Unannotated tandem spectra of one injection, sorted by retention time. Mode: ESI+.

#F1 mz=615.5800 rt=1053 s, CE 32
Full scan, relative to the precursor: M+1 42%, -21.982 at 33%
67.3916 : 1.9, 68.3935 : 3.0, 68.4012 : 2.7, 198.9819 : 1.7, 378.4123 : 1.7, 615.5828 : 100.0

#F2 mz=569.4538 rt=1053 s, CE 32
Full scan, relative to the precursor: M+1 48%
57.0384 : 4.7, 80.9479 : 5.7, 541.4591 : 22.4, 569.4565 : 100.0

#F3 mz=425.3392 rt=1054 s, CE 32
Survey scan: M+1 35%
79.1096 : 1.9, 80.9479 : 3.2, 90.9760 : 2.4, 281.1367 : 4.7, 357.1432 : 4.1, 365.1939 : 18.0, 425.3380 : 100.0

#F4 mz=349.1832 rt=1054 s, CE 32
64.9773 : 0.9, 80.9479 : 1.5, 82.9444 : 0.7, 125.9464 : 0.7, 139.0150 : 1.9, 200.8796 : 4.0, 216.8740 : 2.6, 218.8903 : 3.3, 272.9815 : 7.7, 302.9460 : 4.2, 320.9608 : 5.8, 338.9639 : 1.1, 349.1828 : 100.0

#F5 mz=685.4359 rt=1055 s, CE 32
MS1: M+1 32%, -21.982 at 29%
80.9485 : 1.0, 140.0171 : 0.8, 184.0740 : 3.4, 302.7648 : 1.1, 685.4346 : 100.0

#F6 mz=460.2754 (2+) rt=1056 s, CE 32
80.9480 : 14.7, 82.9453 : 7.2, 85.0287 : 17.9, 85.5884 : 5.4, 91.0391 : 18.9, 97.0288 : 16.7, 127.0390 : 8.6, 148.8425 : 6.0, 176.9677 : 7.6, 188.9666 : 6.2, 236.9904 : 9.1, 237.9893 : 11.3, 252.2708 : 9.4, 264.2685 : 100.0, 265.2721 : 14.3, 282.2777 : 6.8, 322.0096 : 6.8, 339.2050 : 10.2, 365.1430 : 5.9, 382.0308 : 10.0, 399.2191 : 17.1, 520.5121 : 13.7

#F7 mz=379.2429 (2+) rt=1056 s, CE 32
53.1814 : 5.1, 62.2964 : 4.6, 80.9480 : 9.7, 81.0703 : 4.8, 86.0963 : 13.5, 184.0737 : 100.0, 256.0014 : 5.8, 259.0016 : 7.7, 333.1783 : 6.1, 347.1714 : 14.2, 350.4092 : 11.7, 350.9124 : 5.4, 369.7376 : 17.0, 370.2351 : 7.4, 370.7379 : 59.8, 620.0876 : 4.7, 696.8788 : 5.6

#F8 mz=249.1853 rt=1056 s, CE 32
57.9352 : 0.7, 67.9361 : 0.9, 115.0752 : 1.5, 116.9860 : 0.9, 130.9989 : 0.8, 141.1807 : 0.7, 146.9736 : 1.2, 147.9909 : 3.3, 161.0958 : 1.6, 162.9880 : 0.7, 163.0393 : 1.0, 171.0026 : 0.8, 189.0064 : 2.0, 193.9977 : 0.8, 209.8769 : 1.2, 227.9517 : 1.1, 229.9476 : 0.9, 233.1537 : 8.5, 249.1862 : 100.0

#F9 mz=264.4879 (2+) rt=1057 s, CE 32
57.9353 : 8.5, 72.9377 : 6.7, 74.9377 : 15.1, 80.9481 : 11.2, 96.9380 : 8.1, 128.9649 : 6.2, 135.9719 : 7.1, 146.9756 : 19.1, 190.8745 : 6.4, 193.8803 : 7.0, 205.0707 : 6.8, 206.8690 : 8.8, 208.8827 : 11.4, 209.8786 : 9.1, 210.8790 : 15.7, 218.4482 : 6.4, 220.4444 : 25.2, 220.9457 : 9.2, 224.8790 : 7.0, 227.4517 : 100.0, 227.9517 : 32.9, 229.4491 : 14.2, 234.4592 : 39.7, 234.9612 : 13.4, 236.4568 : 39.9, 236.9554 : 14.0, 243.4645 : 17.1, 289.9198 : 10.5

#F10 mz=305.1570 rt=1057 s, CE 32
51.9402 : 6.0, 67.9350 : 10.2, 84.9377 : 3.4, 102.9480 : 2.3, 183.8565 : 1.5, 184.8636 : 2.2, 185.8698 : 1.8, 200.8592 : 1.7, 201.8654 : 10.9, 202.8732 : 29.5, 203.8799 : 8.3, 204.8841 : 1.8, 216.8900 : 4.6, 217.8560 : 2.6, 218.8679 : 33.2, 219.8748 : 10.9, 220.8839 : 43.6, 221.8853 : 4.4, 230.8653 : 3.5, 232.8831 : 2.3, 234.8992 : 7.7, 242.9044 : 5.8, 248.8777 : 1.6, 272.9518 : 2.0, 276.8539 : 2.2, 277.8503 : 2.5, 290.9627 : 13.2, 305.1581 : 100.0

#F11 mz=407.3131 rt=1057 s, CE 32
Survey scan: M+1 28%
64.9778 : 0.5, 71.0854 : 0.5, 80.9478 : 0.9, 254.1802 : 0.5, 334.0116 : 0.6, 407.3135 : 100.0

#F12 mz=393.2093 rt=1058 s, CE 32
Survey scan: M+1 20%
80.9479 : 2.7, 266.9734 : 1.4, 270.2754 : 1.6, 349.4063 : 1.5, 353.1796 : 1.3, 393.2056 : 100.0

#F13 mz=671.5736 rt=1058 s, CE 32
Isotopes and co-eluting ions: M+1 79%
60.9328 : 8.1, 74.9554 : 9.3, 80.9482 : 10.2, 86.0965 : 14.0, 184.0734 : 100.0, 303.2281 : 91.2

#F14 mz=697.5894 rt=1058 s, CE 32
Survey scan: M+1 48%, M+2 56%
86.0953 : 6.9, 146.9826 : 8.0, 161.1362 : 7.0, 207.9792 : 6.1, 302.8016 : 11.2, 329.2444 : 43.7, 514.4615 : 19.5, 593.6014 : 7.0, 638.4493 : 7.5, 676.8419 : 7.2, 697.5926 : 100.0

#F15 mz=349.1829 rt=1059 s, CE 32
64.9772 : 0.8, 65.9406 : 0.7, 80.9478 : 1.2, 139.0158 : 2.0, 196.9705 : 0.9, 200.8786 : 4.0, 216.8737 : 2.4, 218.8862 : 3.0, 272.9819 : 9.5, 302.7868 : 1.1, 302.9463 : 3.6, 320.9588 : 4.9, 349.1826 : 100.0

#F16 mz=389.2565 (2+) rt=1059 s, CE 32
57.0701 : 3.3, 80.9473 : 4.0, 81.0695 : 2.9, 86.0965 : 11.1, 93.0696 : 4.7, 95.0852 : 4.0, 104.1067 : 2.8, 107.0847 : 3.0, 124.9995 : 4.7, 184.0735 : 100.0, 185.0762 : 3.2, 250.2530 : 5.5, 259.0019 : 10.9, 279.1353 : 4.1, 286.1437 : 20.3, 286.6450 : 5.6, 287.1515 : 13.8, 293.1516 : 7.8, 357.1454 : 6.2, 363.7353 : 16.6, 364.2378 : 33.7, 364.7376 : 51.9, 373.2406 : 4.0, 373.7413 : 11.1, 380.2493 : 3.8, 380.7482 : 7.2, 389.2596 : 18.1, 496.2474 : 6.4

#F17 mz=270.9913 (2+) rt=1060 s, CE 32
54.1649 : 13.7, 64.9781 : 17.3, 72.5359 : 16.7, 80.9481 : 30.9, 82.9448 : 27.0, 88.0756 : 22.1, 107.4433 : 14.9, 108.9425 : 17.5, 110.9573 : 93.5, 124.9736 : 17.2, 198.8829 : 53.4, 199.8742 : 25.5, 200.8933 : 61.7, 201.8928 : 32.8, 202.8937 : 26.9, 214.9148 : 94.6, 216.8843 : 61.8, 217.8854 : 31.7, 218.8907 : 88.7, 224.9491 : 100.0, 232.9005 : 17.6, 238.9693 : 42.0, 242.9603 : 59.1

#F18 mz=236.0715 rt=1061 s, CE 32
51.9401 : 18.4, 67.9345 : 8.8, 75.9350 : 9.4, 80.9480 : 18.2, 82.9447 : 10.0, 83.9296 : 22.8, 89.9508 : 12.7, 90.9763 : 8.6, 105.0335 : 11.4, 106.9440 : 8.1, 106.9634 : 13.1, 107.9616 : 100.0, 108.9589 : 17.5, 119.9504 : 13.0, 121.9779 : 8.2, 125.9720 : 38.4, 127.9684 : 17.6, 130.9425 : 25.3, 144.9575 : 9.4, 174.0061 : 73.9, 175.9970 : 19.7, 176.0223 : 33.3, 189.9566 : 14.9, 190.0388 : 8.1, 207.9669 : 21.3, 221.9542 : 17.3, 222.0315 : 10.0, 236.0715 : 11.9

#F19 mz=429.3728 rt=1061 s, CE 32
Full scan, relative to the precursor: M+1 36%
57.0700 : 8.4, 69.0695 : 2.4, 71.0856 : 6.7, 80.9481 : 4.6, 81.0698 : 4.2, 85.1008 : 4.2, 95.0852 : 3.9, 109.1013 : 3.4, 123.1160 : 2.0, 135.0807 : 2.4, 137.0960 : 2.2, 149.0965 : 9.7, 159.1177 : 2.8, 163.1119 : 18.6, 165.0912 : 100.0, 173.0963 : 2.4, 175.1120 : 6.1, 177.0907 : 10.6, 189.1292 : 2.2, 191.1073 : 11.3, 201.1266 : 3.7, 205.1221 : 12.6, 219.1379 : 6.1, 233.1498 : 3.0, 303.2318 : 2.5, 359.0288 : 2.2, 401.3412 : 3.2, 429.3781 : 52.9

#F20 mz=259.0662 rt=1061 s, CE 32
51.9403 : 3.7, 58.0657 : 2.1, 67.9348 : 5.1, 80.9481 : 3.8, 82.9448 : 5.3, 83.9299 : 3.1, 102.9490 : 2.7, 167.0193 : 11.2, 170.1187 : 4.7, 183.0159 : 5.1, 185.0291 : 29.9, 185.0618 : 3.2, 197.0292 : 15.2, 199.0571 : 2.5, 201.0236 : 9.1, 201.8662 : 7.0, 203.8824 : 2.3, 204.8838 : 2.6, 212.9766 : 2.3, 213.0270 : 4.4, 215.0401 : 99.1, 218.8689 : 16.6, 219.8759 : 16.2, 220.8815 : 4.2, 227.0477 : 8.1, 231.0357 : 6.5, 245.0060 : 2.4, 245.0508 : 100.0

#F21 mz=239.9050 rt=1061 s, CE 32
89.0595 : 18.5, 90.9767 : 100.0, 105.0330 : 11.7, 131.1175 : 24.3, 132.1219 : 8.5, 147.9898 : 51.4, 175.9862 : 11.8, 193.9948 : 13.9, 200.8934 : 8.3, 207.0975 : 9.1, 211.9853 : 7.8, 214.9119 : 8.4

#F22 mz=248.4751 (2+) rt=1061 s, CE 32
52.1325 : 14.7, 53.8402 : 15.0, 57.6322 : 16.2, 59.6277 : 15.3, 86.7701 : 16.2, 96.9384 : 16.9, 97.0189 : 14.7, 99.0442 : 33.5, 99.0809 : 16.3, 120.4014 : 16.8, 131.0002 : 20.7, 146.9750 : 31.7, 147.9907 : 37.5, 159.0654 : 86.7, 163.0412 : 19.3, 186.0090 : 26.7, 188.0232 : 67.8, 188.0954 : 25.3, 189.0074 : 32.9, 216.0202 : 26.7, 217.0101 : 26.7, 220.4447 : 35.6, 227.4510 : 100.0, 227.9520 : 25.3, 233.1565 : 41.6, 234.0285 : 29.4, 235.0211 : 26.2, 236.4579 : 29.9

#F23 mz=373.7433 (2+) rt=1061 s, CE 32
53.8664 : 12.2, 80.9482 : 24.2, 90.9771 : 37.3, 104.6918 : 11.7, 123.8985 : 12.7, 151.3727 : 12.6, 184.0741 : 24.9, 187.2373 : 13.4, 195.5460 : 13.1, 203.8767 : 16.8, 215.7400 : 14.5, 239.9050 : 12.7, 255.2290 : 13.0, 283.2654 : 17.5, 284.2680 : 100.0, 302.7987 : 18.3, 306.9411 : 26.9, 324.9537 : 24.6, 359.0288 : 16.0, 360.2114 : 18.8

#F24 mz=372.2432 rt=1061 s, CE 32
80.9482 : 11.5, 82.9445 : 3.6, 90.9771 : 8.2, 202.8719 : 5.5, 203.8747 : 12.0, 218.8719 : 4.1, 219.8715 : 8.0, 220.8804 : 4.2, 221.8845 : 4.5, 283.2633 : 100.0, 293.9242 : 4.3, 302.7989 : 4.5, 305.9407 : 17.5, 311.9322 : 10.0, 313.3019 : 4.7, 323.9513 : 17.1, 325.9477 : 5.1, 329.9440 : 4.6, 341.9654 : 4.0, 372.2468 : 4.5

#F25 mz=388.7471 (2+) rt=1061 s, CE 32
73.5454 : 14.8, 80.9478 : 35.0, 86.0958 : 23.3, 90.9775 : 19.0, 107.5515 : 15.7, 127.6057 : 13.8, 133.0861 : 17.7, 145.0698 : 14.4, 160.3099 : 17.0, 184.0741 : 100.0, 202.8744 : 19.3, 256.0005 : 30.6, 286.1447 : 18.1, 287.1520 : 17.2, 302.7838 : 21.3, 346.9161 : 21.7, 357.1500 : 46.6, 363.2433 : 44.2, 363.7382 : 22.1, 364.2360 : 33.9

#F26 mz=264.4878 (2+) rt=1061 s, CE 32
57.9350 : 9.4, 72.9375 : 7.0, 74.9375 : 19.3, 80.9477 : 11.3, 90.9764 : 10.0, 96.9375 : 10.9, 106.9600 : 6.4, 114.9476 : 6.2, 128.9639 : 8.1, 135.9709 : 7.4, 146.9742 : 23.2, 206.8683 : 9.8, 208.8821 : 9.6, 209.8783 : 12.5, 210.8793 : 12.5, 218.9542 : 6.6, 220.4441 : 22.9, 220.9430 : 7.9, 227.4516 : 100.0, 227.9511 : 35.3, 234.4600 : 58.9, 234.9605 : 22.5, 236.4564 : 47.9, 236.9574 : 12.2, 241.8613 : 6.9, 243.4643 : 24.3, 289.9157 : 17.3, 302.7998 : 6.2

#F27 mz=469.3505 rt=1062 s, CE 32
51.9296 : 0.6, 80.9477 : 2.2, 171.0053 : 2.5, 189.0162 : 4.6, 203.8798 : 1.2, 218.8645 : 0.7, 244.2607 : 0.8, 329.1715 : 11.8, 469.3444 : 100.0

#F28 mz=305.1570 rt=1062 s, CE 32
51.9403 : 5.9, 67.9349 : 10.6, 84.9379 : 3.0, 90.9765 : 1.7, 102.9483 : 2.8, 184.8642 : 1.8, 201.8653 : 12.8, 202.8733 : 29.3, 203.8802 : 8.8, 204.8816 : 2.1, 216.8916 : 5.1, 217.8577 : 2.5, 218.8681 : 34.6, 219.8754 : 13.0, 220.8839 : 47.8, 221.8835 : 4.7, 230.8659 : 3.5, 232.8840 : 3.0, 234.8997 : 7.6, 236.8781 : 1.7, 242.9048 : 6.4, 248.8745 : 1.6, 259.8405 : 1.6, 272.9484 : 2.7, 276.8476 : 2.6, 277.8506 : 3.2, 290.9622 : 14.4, 305.1581 : 100.0

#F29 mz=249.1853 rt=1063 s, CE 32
75.8789 : 0.8, 96.9384 : 1.2, 97.9865 : 0.8, 109.1010 : 0.8, 146.9743 : 1.8, 147.9904 : 3.0, 161.0979 : 1.2, 163.0396 : 1.3, 189.0077 : 1.6, 191.1078 : 1.0, 203.0282 : 0.8, 209.8767 : 1.1, 227.9542 : 1.6, 233.1535 : 9.6, 235.0191 : 1.1, 249.1862 : 100.0

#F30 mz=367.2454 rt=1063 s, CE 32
80.9481 : 7.4, 82.9451 : 8.8, 88.9862 : 4.4, 90.9762 : 4.6, 100.0768 : 4.5, 204.8718 : 4.3, 218.8649 : 5.0, 220.8649 : 10.4, 302.7838 : 8.1, 320.9238 : 7.3, 338.9320 : 27.1, 367.2482 : 100.0

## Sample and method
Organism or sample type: Homo sapiens
Acquired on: Thermo Q Exactive HF-X Orbitrap
Preparation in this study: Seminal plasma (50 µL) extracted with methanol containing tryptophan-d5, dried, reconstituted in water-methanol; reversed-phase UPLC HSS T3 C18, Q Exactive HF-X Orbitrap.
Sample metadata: clinical group: normal semen quality; birth outcome: Not-live birth; material: seminal plasma; seminal quality: NSQ; chromatography: Reversed phase; Acquity UPLC HSS T3 C18 (100 x 2.1mm, 1.8um)
Study: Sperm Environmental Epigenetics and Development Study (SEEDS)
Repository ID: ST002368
